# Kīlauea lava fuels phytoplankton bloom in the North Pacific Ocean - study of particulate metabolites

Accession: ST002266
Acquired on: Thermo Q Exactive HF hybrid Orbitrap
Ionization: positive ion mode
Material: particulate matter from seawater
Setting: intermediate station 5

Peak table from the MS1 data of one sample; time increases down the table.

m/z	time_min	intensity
318.0343	4.96	4.1e4
328.0630	4.96	3.6e4
220.5888	4.96	3.5e4
180.0958	4.97	8.2e5
150.5516	4.97	7.4e4
237.0826	4.97	5.8e4
283.0650	4.97	3.7e4
141.1071	4.97	3.6e4
171.0648	4.97	6.5e4
179.0895	4.98	4.3e4
305.0747	4.98	3.9e4
99.0141	4.98	3.7e4
94.5462	4.99	1.4e5
95.0496	5.00	7.0e5
313.1546	5.00	4.6e4
111.5379	5.00	4.1e4
433.2133	5.01	4.8e4
111.0206	5.02	5.0e5
608.3857	5.02	6.3e4
270.9643	5.02	3.4e4
157.0858	5.03	3.5e4
298.6143	5.04	5.0e4
188.5634	5.05	2.2e5
222.1125	5.05	1.4e5
123.0458	5.05	7.9e4
263.1109	5.05	7.8e4
111.5221	5.05	5.6e4
368.1606	5.05	4.6e4
173.9597	5.05	3.4e4
158.0029	5.06	6.6e5
257.1032	5.06	3.7e4
111.0206	5.07	5.1e5
156.9906	5.07	2.3e5
157.0856	5.07	3.5e4
245.9356	5.10	3.2e4
157.0857	5.10	3.7e4
156.9906	5.11	2.2e5
99.0140	5.11	4.4e4
111.5380	5.12	4.5e4
245.1384	5.13	6.2e4
227.1277	5.13	3.9e4
149.0233	5.13	3.2e5
222.6060	5.14	4.1e4
181.0716	5.14	3.4e4
155.0596	5.15	6.6e4
171.1015	5.15	4.3e4
195.0813	5.15	4.3e5
227.9828	5.15	1.9e5
221.0596	5.15	4.3e4
194.0750	5.15	3.7e4
172.9963	5.15	3.6e4
268.0856	5.16	5.8e4
309.1121	5.16	5.0e4
189.1121	5.16	4.5e4
175.5729	5.16	4.0e4
196.0846	5.17	5.0e4
158.0028	5.17	6.5e5
99.0138	5.17	3.6e4
123.0458	5.18	9.4e4
102.0422	5.18	4.1e4
188.5634	5.18	1.6e5
156.9906	5.19	2.3e5
94.5461	5.19	1.5e5
318.1813	5.20	4.2e4
111.0205	5.20	5.7e5
129.5551	5.20	3.9e4
95.0496	5.21	6.0e5
652.4115	5.21	3.7e4
471.1796	5.21	3.3e4
99.0141	5.22	5.6e4
327.0101	5.22	4.2e4
102.0423	5.23	3.5e4
158.0029	5.23	6.4e5
156.9906	5.24	2.4e5
188.5634	5.24	1.7e5
119.0856	5.24	3.7e4
161.0961	5.26	3.5e4
156.9906	5.26	2.3e5
94.5464	5.27	1.3e5
130.0081	5.27	4.0e5
172.9961	5.28	3.5e4
111.0206	5.28	5.1e5
94.5463	5.28	1.4e5
99.0136	5.28	3.3e4
156.9906	5.30	2.4e5
184.1332	5.31	3.7e4
196.0479	5.32	2.6e5
167.5484	5.32	1.0e5
189.0597	5.32	8.6e4
416.1755	5.32	7.8e4
112.0375	5.32	4.0e4
135.1016	5.32	3.3e4
278.0271	5.32	2.6e5
188.5634	5.32	2.5e5
213.2830	5.32	3.3e4
228.2322	5.32	3.3e4
95.0496	5.33	8.6e5
156.9906	5.33	2.4e5
385.2407	5.33	5.0e4
187.1263	5.33	3.3e4
